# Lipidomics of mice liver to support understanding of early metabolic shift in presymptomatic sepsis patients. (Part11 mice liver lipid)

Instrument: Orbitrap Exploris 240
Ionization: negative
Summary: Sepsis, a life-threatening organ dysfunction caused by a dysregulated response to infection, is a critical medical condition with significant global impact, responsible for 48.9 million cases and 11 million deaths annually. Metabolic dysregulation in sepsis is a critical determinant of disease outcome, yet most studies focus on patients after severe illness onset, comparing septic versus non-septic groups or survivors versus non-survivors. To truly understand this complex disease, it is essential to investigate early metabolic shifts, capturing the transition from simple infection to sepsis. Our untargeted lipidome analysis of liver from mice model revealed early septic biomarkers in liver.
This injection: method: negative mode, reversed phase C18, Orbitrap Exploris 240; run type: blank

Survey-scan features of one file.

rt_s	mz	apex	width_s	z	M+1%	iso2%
524	447.849	3.0e4	8	-	-	-
525	650.801	3.7e4	24	-	-	-
525	784.767	3.0e4	9	-	-	-
525	401.882	2.6e4	9	-	-	-
525	493.112	2.6e4	26	-	-	-
526	764.781	2.7e4	32	-	-	-
526	709.551	8.4e4	9	-	-	-
526	702.809	4.3e4	15	-	-	-
526	362.940	3.4e4	5	-	-	-
526	227.495	2.6e4	72	-	-	-
528	628.873	3.0e4	17	-	-	-
528	758.768	2.8e4	14	-	-	-
528	752.813	2.7e4	24	-	-	-
528	710.555	3.5e4	10	-	-	-
529	622.789	3.2e4	9	-	-	-
529	640.836	2.8e4	8	-	-	-
530	690.843	3.2e4	62	-	-	-
532	310.905	2.8e4	8	-	-	-
532	317.892	2.6e4	19	-	-	-
533	336.931	2.8e4	62	-	-	-
534	690.778	3.1e4	21	-	-	-
534	630.804	3.1e4	19	-	-	-
534	208.936	2.8e4	34	-	-	-
534	846.736	3.1e4	5	-	-	-
535	384.935	2.6e4	22	-	-	-
536	362.940	3.2e4	10	-	-	-
536	230.766	2.9e4	56	-	-	-
536	366.911	2.9e4	5	-	-	-
536	593.853	2.8e4	13	-	-	-
538	418.071	3.2e4	13	-	-	-
538	550.857	2.6e4	6	-	-	-
539	302.899	4.1e4	8	-	-	-
539	587.836	3.0e4	21	-	-	-
539	702.750	2.8e4	9	-	-	-
540	346.882	2.9e4	11	-	-	-
540	786.769	2.6e4	9	-	-	-
540	590.834	3.1e4	27	-	-	-
541	562.817	3.1e4	36	-	-	-
541	842.795	2.7e4	15	-	-	-
542	352.854	6.6e4	4	-	-	-
542	243.947	3.4e4	50	-	-	-
542	348.928	2.8e4	13	-	-	-
544	525.866	3.8e4	46	-	-	-
544	630.804	3.2e4	51	-	-	-
544	381.858	2.9e4	22	-	-	-
545	504.804	3.3e4	6	-	-	-
546	424.843	2.6e4	70	-	-	-
546	706.759	2.6e4	16	-	-	-
547	848.747	2.7e4	10	-	-	-
548	200.859	8.3e4	6	-	-	-
548	362.940	4.1e4	4	-	-	-
548	495.845	2.7e4	35	-	-	-
548	614.827	2.6e4	7	-	-	-
548	526.849	2.6e4	19	-	-	-
549	371.901	3.1e4	19	-	-	-
549	216.937	3.0e4	29	-	-	-
549	387.877	3.0e4	7	-	-	-
550	650.801	4.5e4	4	-	-	-
550	416.074	4.4e4	11	-	-	-
550	503.140	3.1e4	19	-	-	-
550	246.965	2.9e4	34	-	-	-
551	440.909	2.9e4	75	-	-	-
551	572.791	2.6e4	5	-	-	-
552	212.946	3.2e4	24	-	-	-
552	222.811	3.1e4	29	-	-	-
552	311.875	2.8e4	37	-	-	-
554	520.832	4.1e4	25	-	-	-
554	248.849	2.9e4	28	-	-	-
554	501.859	2.6e4	5	-	-	-
555	702.809	3.0e4	23	-	-	-
555	340.203	2.8e4	7	-	-	-
556	336.931	2.8e4	12	-	-	-
556	429.877	8.6e4	4	-	-	-
556	225.798	7.5e4	7	-	-	-
556	299.919	7.3e4	5	-	-	-
556	313.968	6.3e4	3	-	-	-
556	205.988	4.9e4	3	-	-	-
556	241.946	4.9e4	3	-	-	-
556	271.921	4.9e4	13	-	-	-
556	227.894	3.9e4	6	-	-	-
556	273.827	3.9e4	4	-	-	-
556	482.811	3.7e4	4	-	-	-
556	250.980	3.5e4	7	-	-	-
556	283.856	2.9e4	5	-	-	-
558	202.073	2.6e4	3	-	-	-
558	530.867	3.3e4	134	-	-	-
558	774.746	3.2e4	3	-	-	-
558	842.732	2.8e4	9	-	-	-
558	476.852	2.6e4	7	-	-	-
559	504.804	3.1e4	19	-	-	-
559	544.840	3.1e4	52	-	-	-
559	441.892	2.9e4	5	-	-	-
559	590.835	2.8e4	16	-	-	-
559	619.786	2.8e4	22	-	-	-
560	684.827	3.7e4	17	-	-	-
560	225.002	2.6e4	22	-	-	-
561	385.879	2.6e4	15	-	-	-
562	211.949	4.3e4	13	-	-	-
562	656.808	3.3e4	5	-	-	-
562	608.331	3.1e4	32	-	-	-
562	582.818	4.3e4	15	-	-	-
562	758.765	4.2e4	9	-	-	-
562	564.829	3.7e4	69	-	-	-
563	496.103	3.1e4	39	-	-	-
563	526.849	3.1e4	6	-	-	-
563	309.174	2.7e4	5	-	-	-
564	427.858	2.6e4	5	-	-	-
565	786.772	3.3e4	5	-	-	-
567	790.783	3.6e4	7	-	-	-
567	208.936	3.3e4	13	-	-	-
569	568.831	3.7e4	25	-	-	-
569	388.875	3.5e4	20	-	-	-
569	706.760	3.3e4	15	-	-	-
569	507.294	3.0e4	5	-	-	-
570	518.833	4.0e4	35	-	-	-
570	310.905	3.3e4	24	-	-	-
570	587.837	2.7e4	13	-	-	-
570	216.937	3.2e4	21	-	-	-
570	656.808	3.1e4	5	-	-	-
571	366.911	3.1e4	37	-	-	-
571	391.887	2.9e4	31	-	-	-
571	217.850	2.6e4	31	-	-	-
572	774.808	5.7e4	77	-	-	-
572	961.211	4.2e4	9	-	-	-
572	962.214	4.1e4	7	-	-	-
572	780.761	3.9e4	39	-	-	-
572	260.983	3.2e4	7	-	-	-
572	344.885	3.2e4	53	-	-	-
572	598.854	3.1e4	18	-	-	-
573	612.828	3.0e4	17	-	-	-
574	790.783	3.6e4	12	-	-	-
574	257.955	3.4e4	27	-	-	-
574	702.749	3.3e4	6	-	-	-
574	391.031	2.7e4	9	-	-	-
575	544.839	2.7e4	19	-	-	-
576	572.791	3.1e4	11	-	-	-
576	446.102	2.9e4	5	-	-	-
576	588.821	3.6e4	11	-	-	-
576	758.766	3.1e4	14	-	-	-
577	504.135	5.8e4	7	-	-	-
578	690.843	3.6e4	15	-	-	-
578	293.179	2.7e4	37	-	-	-
579	362.940	4.9e4	8	-	-	-
579	520.832	2.7e4	13	-	-	-
580	462.879	4.2e4	10	-	-	-
580	371.900	3.2e4	11	-	-	-
580	504.804	2.6e4	18	-	-	-
581	836.778	4.2e4	42	-	-	-
581	590.834	3.8e4	5	-	-	-
581	280.825	3.3e4	17	-	-	-
581	634.761	2.6e4	6	-	-	-
582	656.808	3.3e4	9	-	-	-
582	243.955	3.5e4	15	-	-	-
582	318.852	3.3e4	32	-	-	-
583	429.877	8.5e4	4	-	-	-
583	299.919	7.7e4	7	-	-	-
583	271.921	7.4e4	3	-	-	-
583	283.856	7.2e4	4	-	-	-
583	514.834	6.9e4	4	1	34	-
583	246.965	6.9e4	3	-	-	-
583	349.944	6.5e4	6	-	-	-
583	231.871	6.5e4	3	-	-	-
583	273.827	3.9e4	11	-	-	-
583	223.886	3.7e4	3	-	-	-
583	616.224	3.1e4	38	-	-	-
583	233.155	2.8e4	18	-	-	-
583	227.493	2.6e4	23	-	-	-
584	322.845	3.7e4	13	-	-	-
584	440.828	2.8e4	6	-	-	-
584	718.786	3.7e4	20	-	-	-
585	240.929	2.6e4	6	-	-	-
586	230.766	2.8e4	4	-	-	-
587	389.891	3.9e4	29	-	-	-
588	362.935	3.7e4	6	-	-	-
588	790.782	3.5e4	3	-	-	-
588	544.840	3.1e4	11	-	-	-
588	219.950	3.9e4	13	-	-	-
589	632.817	6.6e4	148	-	-	-
589	696.794	5.8e4	12	-	-	-
589	774.745	3.5e4	6	-	-	-
589	690.777	3.2e4	41	-	-	-
590	391.031	2.9e4	6	-	-	-
590	587.836	2.7e4	5	-	-	-
590	619.787	3.5e4	25	-	-	-
590	336.931	2.8e4	12	-	-	-
591	557.816	3.9e4	22	-	-	-
592	324.882	3.0e4	24	-	-	-
592	222.811	3.0e4	21	-	-	-
592	205.988	2.6e4	21	-	-	-
592	764.781	3.5e4	49	-	-	-
592	546.838	2.8e4	5	-	-	-
592	832.767	2.7e4	13	-	-	-
592	253.960	2.7e4	11	-	-	-
595	424.843	3.2e4	36	-	-	-
595	465.247	3.2e4	36	-	-	-
596	362.935	4.9e4	22	-	-	-
596	786.773	2.6e4	12	-	-	-
597	625.802	3.2e4	15	-	-	-
597	473.852	3.2e4	9	-	-	-
598	706.760	2.7e4	10	-	-	-
599	263.852	3.7e4	40	-	-	-
600	590.834	3.7e4	11	-	-	-
600	519.850	3.0e4	13	-	-	-
600	616.839	3.8e4	45	-	-	-
601	225.002	3.7e4	21	-	-	-
602	758.765	3.0e4	25	-	-	-
602	418.071	3.2e4	26	-	-	-
602	469.870	2.7e4	46	-	-	-
603	329.085	3.4e4	9	-	-	-
604	728.812	2.9e4	25	-	-	-
604	231.871	2.7e4	28	-	-	-
605	352.854	3.4e4	9	-	-	-
605	227.796	3.0e4	19	-	-	-
606	503.140	2.6e4	34	-	-	-
607	630.805	2.7e4	38	-	-	-
607	344.885	3.2e4	3	-	-	-
607	274.960	2.9e4	17	-	-	-
607	593.853	2.7e4	11	-	-	-
607	440.828	2.6e4	10	-	-	-
608	780.825	3.2e4	8	-	-	-
609	391.887	2.9e4	14	-	-	-
609	666.780	2.6e4	5	-	-	-
609	842.732	3.4e4	7	-	-	-
609	227.494	2.7e4	11	-	-	-
610	336.931	2.7e4	24	-	-	-
610	544.839	2.7e4	3	-	-	-
611	520.832	3.1e4	26	-	-	-
611	702.809	3.6e4	17	-	-	-
611	230.766	2.9e4	27	-	-	-
612	200.859	7.5e4	3	-	-	-
612	687.774	2.7e4	11	-	-	-
613	441.892	3.8e4	33	-	-	-
613	216.846	2.9e4	8	-	-	-
613	526.849	2.8e4	23	-	-	-
613	384.935	2.7e4	9	-	-	-
615	452.863	3.8e4	46	-	-	-
615	571.851	3.4e4	10	-	-	-
615	225.002	2.7e4	8	-	-	-
616	326.904	2.7e4	10	-	-	-
617	830.760	3.6e4	4	-	-	-
617	706.759	3.1e4	7	-	-	-
617	329.085	2.6e4	8	-	-	-
617	543.224	2.6e4	11	-	-	-
618	690.779	2.8e4	7	-	-	-
619	768.791	6.0e4	29	-	-	-
620	624.792	3.2e4	11	-	-	-
621	352.854	4.7e4	12	-	-	-
621	362.935	3.9e4	9	-	-	-
621	257.955	3.1e4	16	-	-	-
621	790.782	3.1e4	42	-	-	-
621	418.072	2.6e4	40	-	-	-
622	391.887	3.1e4	13	-	-	-
622	482.869	2.9e4	26	-	-	-
623	424.843	3.3e4	11	-	-	-
623	598.791	2.7e4	7	-	-	-
624	684.826	2.6e4	11	-	-	-
625	393.172	2.6e4	7	-	-	-
625	421.841	3.1e4	7	-	-	-
626	544.840	2.6e4	19	-	-	-
626	260.983	2.6e4	38	-	-	-
626	842.795	2.6e4	34	-	-	-
627	300.004	3.1e4	11	-	-	-
627	1115.142	5.5e4	10	-	-	-
627	598.854	3.1e4	81	-	-	-
628	690.778	3.4e4	55	-	-	-
628	225.002	2.6e4	5	-	-	-
629	1109.108	4.3e4	9	-	-	-
629	1016.224	3.7e4	9	-	-	-
629	306.909	2.8e4	9	-	-	-
629	625.803	2.8e4	9	-	-	-
629	1117.138	4.9e4	8	-	-	-
629	227.796	3.6e4	6	-	-	-
629	718.786	2.8e4	19	-	-	-
630	313.078	5.5e4	19	-	-	-
630	1114.140	4.4e4	8	-	-	-
630	410.898	4.3e4	33	-	-	-
630	1018.223	4.1e4	9	-	-	-
630	593.853	3.3e4	28	-	-	-
630	496.103	2.7e4	9	-	-	-
631	495.845	2.6e4	26	-	-	-
631	1116.139	6.8e4	8	-	-	-
631	1118.138	3.8e4	9	-	-	-
631	1015.224	3.8e4	11	-	-	-
632	362.940	3.5e4	7	-	-	-
632	656.809	3.3e4	23	-	-	-
633	1017.224	4.1e4	11	-	-	-
633	274.960	3.0e4	15	-	-	-
634	582.810	2.9e4	5	-	-	-
634	571.851	3.1e4	17	-	-	-
635	385.879	2.6e4	15	-	-	-
637	462.819	2.7e4	8	-	-	-
637	322.905	2.6e4	23	-	-	-
638	346.882	3.0e4	50	-	-	-
638	624.793	2.9e4	16	-	-	-
639	706.760	2.7e4	18	-	-	-
641	562.817	3.1e4	67	-	-	-
642	227.796	2.9e4	17	-	-	-
642	557.816	3.4e4	25	-	-	-
644	227.894	3.8e4	8	-	-	-
644	684.827	3.5e4	24	-	-	-
644	223.886	2.8e4	9	-	-	-
644	550.796	2.7e4	11	-	-	-
645	216.937	3.0e4	79	-	-	-
646	698.790	2.9e4	9	-	-	-
646	826.752	2.7e4	19	-	-	-
647	848.747	3.0e4	34	-	-	-
647	488.822	2.6e4	3	-	-	-
648	220.814	7.9e4	38	-	-	-
648	200.859	4.8e4	4	-	-	-
648	201.802	4.7e4	25	-	-	-
648	205.988	2.8e4	48	-	-	-
649	774.747	3.5e4	9	-	-	-
649	590.834	3.3e4	22	-	-	-
649	842.732	2.9e4	9	-	-	-
650	243.947	2.9e4	129	-	-	-
652	306.909	2.6e4	33	-	-	-
652	628.873	2.6e4	23	-	-	-
652	482.869	2.6e4	15	-	-	-
652	656.810	2.7e4	10	-	-	-
654	650.802	4.6e4	11	-	-	-
654	752.814	2.6e4	7	-	-	-
655	362.940	3.9e4	13	-	-	-
655	770.735	2.7e4	9	-	-	-
655	587.836	2.6e4	52	-	-	-
656	271.921	6.9e4	4	-	-	-
656	227.795	5.2e4	4	-	-	-
656	420.841	3.9e4	9	-	-	-
656	252.927	3.4e4	6	-	-	-
656	433.871	3.3e4	41	-	-	-
656	241.946	3.2e4	7	-	-	-
656	429.877	2.9e4	9	-	-	-
656	758.765	3.5e4	33	-	-	-
656	520.851	3.2e4	6	-	-	-
656	619.787	3.1e4	46	-	-	-
656	217.850	3.0e4	33	-	-	-
656	297.003	2.7e4	35	-	-	-
657	590.834	3.4e4	17	-	-	-
657	388.875	3.2e4	6	-	-	-
657	329.085	2.6e4	6	-	-	-
658	334.939	5.2e4	11	-	-	-
659	278.828	4.7e4	14	-	-	-
659	618.785	3.7e4	5	-	-	-
659	290.873	2.6e4	22	-	-	-
660	842.735	2.9e4	6	-	-	-
660	336.930	2.6e4	26	-	-	-
660	231.871	3.3e4	36	-	-	-
660	427.858	3.1e4	14	-	-	-
660	687.773	2.7e4	8	-	-	-
660	495.845	2.6e4	13	-	-	-
662	501.858	2.7e4	9	-	-	-
662	622.795	2.6e4	3	-	-	-
663	371.900	3.0e4	11	-	-	-
664	706.760	3.3e4	23	-	-	-
664	225.002	2.9e4	48	-	-	-
664	848.748	2.8e4	5	-	-	-
666	503.140	3.4e4	5	-	-	-
666	572.791	2.9e4	16	-	-	-
666	568.833	2.7e4	11	-	-	-
668	344.884	3.0e4	13	-	-	-
668	634.762	2.8e4	15	-	-	-
668	619.786	2.8e4	9	-	-	-
668	718.786	2.7e4	23	-	-	-
669	328.881	3.2e4	29	-	-	-
669	664.309	2.6e4	5	-	-	-
670	625.803	3.5e4	13	-	-	-
670	608.812	2.8e4	11	-	-	-
670	656.808	2.8e4	17	-	-	-
670	694.787	2.7e4	7	-	-	-
670	593.853	2.6e4	23	-	-	-
670	465.247	3.1e4	46	-	-	-
671	246.965	2.7e4	81	-	-	-
672	271.921	3.3e4	41	-	-	-
672	516.820	2.7e4	12	-	-	-
673	650.803	4.5e4	14	-	-	-
674	250.980	2.6e4	6	-	-	-
674	385.879	2.7e4	5	-	-	-
674	440.909	2.6e4	7	-	-	-
675	702.809	4.3e4	22	-	-	-
675	374.846	2.6e4	47	-	-	-
675	384.935	2.6e4	80	-	-	-
676	388.874	2.7e4	7	-	-	-
676	842.794	2.7e4	14	-	-	-
676	687.774	2.8e4	6	-	-	-
676	774.745	2.8e4	9	-	-	-
677	362.935	3.8e4	23	-	-	-
677	590.833	3.5e4	7	-	-	-
678	618.783	4.4e4	14	-	-	-
678	692.780	3.3e4	7	-	-	-
678	232.922	2.7e4	64	-	-	-
679	910.719	3.0e4	7	-	-	-
680	557.816	3.8e4	8	-	-	-
680	520.832	3.5e4	26	-	-	-
680	212.946	3.1e4	31	-	-	-
680	655.823	2.6e4	11	-	-	-
680	366.911	2.6e4	11	-	-	-
681	362.940	3.6e4	16	-	-	-
682	758.765	3.4e4	22	-	-	-
682	367.906	2.6e4	5	-	-	-
682	698.789	2.6e4	4	-	-	-
683	722.795	4.7e4	7	-	-	-
